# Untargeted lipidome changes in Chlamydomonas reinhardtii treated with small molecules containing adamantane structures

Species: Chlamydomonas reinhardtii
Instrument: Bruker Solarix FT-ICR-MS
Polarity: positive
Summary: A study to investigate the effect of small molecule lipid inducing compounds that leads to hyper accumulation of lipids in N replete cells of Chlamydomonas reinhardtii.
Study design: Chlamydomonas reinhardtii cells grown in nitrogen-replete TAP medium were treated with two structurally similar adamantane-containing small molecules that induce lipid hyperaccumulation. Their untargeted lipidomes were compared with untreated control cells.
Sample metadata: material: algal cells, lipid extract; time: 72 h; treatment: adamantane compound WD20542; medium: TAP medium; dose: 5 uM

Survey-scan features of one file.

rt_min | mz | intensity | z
26.80 | 930.586 | 2.0e6 | -
26.82 | 712.644 | 3.4e6 | 1
26.82 | 738.543 | 2.0e6 | -
26.82 | 383.811 | 2.0e6 | -
26.82 | 712.669 | 1.9e6 | -
26.83 | 776.527 | 3.3e6 | -
26.84 | 792.443 | 7.3e6 | -
26.84 | 819.642 | 6.4e6 | 1
26.84 | 735.235 | 3.9e6 | -
26.84 | 1000.711 | 2.0e6 | -
26.85 | 819.597 | 5.6e6 | 1
26.85 | 154.423 | 3.3e6 | -
26.85 | 396.315 | 2.7e6 | 2
26.86 | 766.518 | 5.7e6 | 1
26.86 | 712.618 | 4.0e6 | 1
26.86 | 794.570 | 3.1e6 | -
26.86 | 383.309 | 3.0e6 | -
26.86 | 928.344 | 1.8e6 | 1
26.87 | 767.639 | 4.5e6 | -
26.87 | 1585.217 | 2.1e6 | -
26.88 | 154.425 | 3.3e6 | -
26.88 | 154.427 | 2.9e6 | -
26.89 | 868.498 | 7.8e6 | 1
26.89 | 380.790 | 6.3e6 | 2
26.89 | 756.501 | 5.8e6 | 1
26.89 | 1932.413 | 5.1e6 | -
26.89 | 894.505 | 4.3e6 | 1
26.89 | 383.294 | 3.4e6 | 2
26.90 | 737.591 | 3.7e6 | -
26.90 | 396.305 | 3.4e6 | 2
26.90 | 447.353 | 2.7e6 | 2
26.90 | 1586.220 | 2.1e6 | 1
26.90 | 289.571 | 1.9e6 | 3
26.92 | 928.505 | 6.2e6 | 1
26.92 | 434.347 | 5.3e6 | 2
26.92 | 880.614 | 3.9e6 | 1
26.92 | 722.525 | 3.6e6 | 1
26.93 | 380.296 | 6.8e6 | -
26.93 | 434.360 | 4.0e6 | 2
26.93 | 1688.964 | 2.4e6 | -
